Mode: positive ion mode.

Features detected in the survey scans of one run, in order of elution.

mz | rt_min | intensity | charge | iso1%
139.981 | 11.01 | 2.6e1 | - | -
143.952 | 11.01 | 2.3e1 | - | -
505.240 | 11.04 | 2.9e1 | - | -
479.277 | 11.05 | 3.4e1 | - | -
140.990 | 11.07 | 1.8e1 | - | -
635.193 | 11.07 | 1.6e1 | - | -
115.964 | 11.08 | 2.0e1 | - | -
596.297 | 11.09 | 1.0e1 | - | -
101.073 | 11.09 | 1.5e1 | - | -
579.271 | 11.10 | 4.6e1 | - | -
182.974 | 11.10 | 2.2e1 | - | -
601.248 | 11.10 | 2.2e1 | - | -
469.238 | 11.10 | 1.6e1 | - | -
241.881 | 11.11 | 1.7e1 | - | -
632.182 | 11.11 | 1.0e1 | - | -
479.291 | 11.12 | 3.2e1 | - | -
130.964 | 11.13 | 2.6e1 | - | -
144.977 | 11.13 | 1.2e1 | - | -
497.288 | 11.14 | 1.3e1 | - | -
100.504 | 11.15 | 2.7e1 | - | -
452.223 | 11.15 | 1.3e1 | - | -
169.974 | 11.15 | 1.3e1 | - | -
145.933 | 11.18 | 1.1e1 | - | -
537.299 | 11.19 | 2.5e1 | - | -
241.883 | 11.19 | 1.8e1 | - | -
558.160 | 11.19 | 1.5e1 | - | -
635.185 | 11.19 | 1.4e1 | - | -
522.280 | 11.20 | 6.0e1 | - | -
141.953 | 11.20 | 3.6e1 | - | -
488.239 | 11.20 | 2.1e1 | - | -
153.979 | 11.20 | 1.0e1 | - | -
701.342 | 11.21 | 1.5e1 | - | -
500.266 | 11.21 | 1.2e1 | - | -
100.009 | 11.22 | 1.4e1 | - | -
143.065 | 11.23 | 1.1e1 | - | -
353.262 | 11.24 | 3.3e1 | - | -
101.070 | 11.24 | 1.1e1 | - | -
128.951 | 11.25 | 3.6e1 | - | -
143.956 | 11.25 | 2.4e1 | - | -
558.151 | 11.25 | 1.4e1 | - | -
538.295 | 11.25 | 1.2e1 | - | -
110.015 | 11.26 | 3.6e1 | - | -
241.877 | 11.26 | 1.8e1 | - | -
335.247 | 11.26 | 5.7e1 | - | -
527.226 | 11.26 | 4.3e1 | - | -
337.262 | 11.26 | 1.9e1 | - | -
184.979 | 11.27 | 3.4e1 | - | -
115.963 | 11.27 | 2.6e1 | - | -
633.185 | 11.27 | 1.4e1 | - | -
337.268 | 11.28 | 2.4e1 | - | -
602.258 | 11.29 | 1.1e1 | - | -
479.284 | 11.30 | 5.4e1 | - | -
334.232 | 11.31 | 2.4e1 | - | -
111.981 | 11.34 | 1.6e1 | - | -
184.988 | 11.35 | 1.9e1 | - | -
479.282 | 11.36 | 6.1e1 | - | -
487.234 | 11.36 | 5.9e1 | - | -
527.233 | 11.36 | 5.8e1 | - | -
334.241 | 11.36 | 3.0e1 | - | -
505.244 | 11.37 | 3.9e1 | - | -
130.963 | 11.37 | 2.9e1 | - | -
527.219 | 11.37 | 5.2e1 | - | -
113.962 | 11.37 | 4.7e1 | - | -
186.948 | 11.37 | 2.5e1 | - | -
157.080 | 11.37 | 1.6e1 | - | -
558.152 | 11.38 | 1.7e1 | - | -
505.252 | 11.39 | 3.3e1 | - | -
353.263 | 11.41 | 4.8e1 | - | -
112.515 | 11.41 | 1.8e1 | - | -
158.960 | 11.42 | 6.1e1 | - | -
143.955 | 11.42 | 2.6e1 | - | -
113.011 | 11.42 | 2.3e1 | - | -
100.006 | 11.42 | 1.0e1 | - | -
542.303 | 11.45 | 3.3e1 | - | -
128.947 | 11.45 | 3.2e1 | - | -
538.293 | 11.45 | 2.4e1 | - | -
157.082 | 11.45 | 1.4e1 | - | -
337.265 | 11.46 | 3.7e1 | - | -
632.179 | 11.46 | 2.1e1 | - | -
412.191 | 11.46 | 1.5e1 | - | -
633.183 | 11.47 | 2.2e1 | - | -
140.996 | 11.47 | 1.3e1 | - | -
580.277 | 11.48 | 2.0e1 | - | -
537.285 | 11.48 | 5.3e1 | - | -
561.263 | 11.48 | 1.9e1 | - | -
597.303 | 11.48 | 1.4e1 | - | -
130.960 | 11.50 | 2.2e1 | - | -
532.325 | 11.50 | 1.3e1 | 1 | 23
182.967 | 11.52 | 2.4e1 | - | -
635.181 | 11.53 | 2.3e1 | - | -
165.981 | 11.53 | 1.3e1 | - | -
487.239 | 11.53 | 4.4e1 | - | -
100.504 | 11.53 | 4.0e1 | - | -
113.015 | 11.53 | 1.4e1 | - | -
145.954 | 11.53 | 1.3e1 | - | -
353.263 | 11.54 | 5.5e1 | - | -
113.958 | 11.55 | 4.1e1 | - | -
601.249 | 11.55 | 2.0e1 | - | -
597.277 | 11.55 | 1.9e1 | - | -
125.968 | 11.55 | 1.0e1 | - | -
139.984 | 11.56 | 4.2e1 | - | -
115.964 | 11.56 | 2.6e1 | - | -
479.278 | 11.57 | 3.1e1 | - | -
487.229 | 11.58 | 3.4e1 | - | -
261.213 | 11.58 | 2.0e1 | - | -
101.066 | 11.58 | 1.3e1 | - | -
111.977 | 11.59 | 1.3e1 | - | -
337.267 | 11.59 | 3.1e1 | - | -
537.295 | 11.60 | 5.2e1 | - | -
619.279 | 11.60 | 1.5e1 | - | -
186.958 | 11.63 | 4.1e1 | - | -
143.956 | 11.64 | 2.5e1 | - | -
159.967 | 11.64 | 1.4e1 | - | -
111.516 | 11.64 | 2.9e1 | - | -
529.239 | 11.64 | 2.2e1 | - | -
158.957 | 11.65 | 6.6e1 | - | -
241.880 | 11.65 | 2.4e1 | - | -
223.986 | 11.67 | 1.3e1 | - | -
141.959 | 11.69 | 5.0e1 | - | -
496.327 | 11.70 | 1.4e1 | - | -
157.994 | 11.70 | 1.2e1 | - | -
537.300 | 11.70 | 3.3e1 | - | -
101.069 | 11.72 | 1.9e1 | - | -
563.174 | 11.72 | 1.0e1 | - | -
158.956 | 11.73 | 5.7e1 | - | -
479.278 | 11.73 | 3.4e1 | - | -
469.226 | 11.73 | 2.4e1 | - | -
279.224 | 11.73 | 2.3e1 | - | -
128.951 | 11.74 | 2.8e1 | - | -
337.269 | 11.74 | 2.3e1 | - | -
522.291 | 11.75 | 3.7e1 | - | -
529.244 | 11.75 | 2.8e1 | - | -
112.516 | 11.75 | 1.9e1 | - | -
115.963 | 11.75 | 2.4e1 | - | -
489.255 | 11.77 | 2.1e1 | - | -
186.952 | 11.81 | 2.7e1 | - | -
130.964 | 11.81 | 1.9e1 | - | -
182.976 | 11.81 | 1.8e1 | - | -
497.294 | 11.81 | 1.0e1 | - | -
537.292 | 11.81 | 3.0e1 | - | -
128.947 | 11.81 | 2.2e1 | - | -
137.962 | 11.81 | 1.4e1 | - | -
159.963 | 11.83 | 1.0e1 | - | -
380.325 | 11.85 | 1.4e1 | - | -
446.306 | 11.85 | 1.2e1 | - | -
138.974 | 11.85 | 1.1e1 | - | -
128.951 | 11.86 | 2.7e1 | - | -
141.953 | 11.86 | 3.4e1 | - | -
440.343 | 11.86 | 2.6e1 | - | -
533.355 | 11.86 | 1.7e1 | - | -
459.321 | 11.87 | 1.4e1 | - | -
157.081 | 11.89 | 1.7e1 | - | -
137.969 | 11.89 | 1.0e1 | - | -
445.303 | 11.90 | 4.9e1 | - | -
184.980 | 11.91 | 3.2e1 | - | -
113.012 | 11.91 | 2.5e1 | - | -
402.289 | 11.92 | 2.6e1 | - | -
113.959 | 11.92 | 3.8e1 | - | -
423.315 | 11.92 | 1.7e1 | - | -
291.239 | 11.92 | 1.3e1 | - | -
313.230 | 11.93 | 6.0e1 | - | -
484.375 | 11.93 | 3.0e1 | - | -
100.008 | 11.93 | 1.3e1 | - | -
186.956 | 11.94 | 3.6e1 | - | -
130.968 | 11.94 | 2.0e1 | - | -
440.349 | 11.95 | 3.0e1 | - | -
128.950 | 11.95 | 2.6e1 | - | -
410.342 | 11.95 | 2.2e1 | - | -
140.990 | 11.95 | 1.9e1 | - | -
158.958 | 11.97 | 6.2e1 | - | -
415.295 | 11.97 | 3.5e1 | - | -
115.961 | 11.97 | 2.6e1 | - | -
489.331 | 11.98 | 2.9e1 | - | -
484.398 | 11.98 | 1.8e1 | - | -
335.268 | 11.99 | 6.1e1 | - | -
402.280 | 11.99 | 2.4e1 | - | -
154.958 | 11.99 | 1.2e1 | - | -
423.325 | 12.00 | 2.4e1 | - | -
130.964 | 12.00 | 1.6e1 | - | -
110.015 | 12.01 | 3.3e1 | - | -
141.957 | 12.02 | 4.3e1 | - | -
245.870 | 12.02 | 1.0e1 | - | -
497.330 | 12.03 | 3.6e1 | - | -
349.287 | 12.03 | 1.6e1 | - | -
327.246 | 12.03 | 2.2e1 | - | -
459.320 | 12.03 | 2.1e1 | - | -
528.400 | 12.03 | 1.7e1 | - | -
371.271 | 12.04 | 4.1e1 | - | -
115.963 | 12.04 | 2.9e1 | - | -
110.012 | 12.04 | 2.5e1 | - | -
322.286 | 12.04 | 1.1e1 | - | -
313.232 | 12.05 | 5.9e1 | - | -
396.331 | 12.05 | 2.7e1 | - | -
243.884 | 12.05 | 1.6e1 | - | -
100.958 | 12.07 | 1.0e1 | - | -
441.351 | 12.08 | 1.1e1 | - | -
139.984 | 12.08 | 5.0e1 | - | -
143.956 | 12.08 | 3.5e1 | - | -
459.312 | 12.08 | 2.8e1 | - | -
101.006 | 12.08 | 1.1e1 | - | -
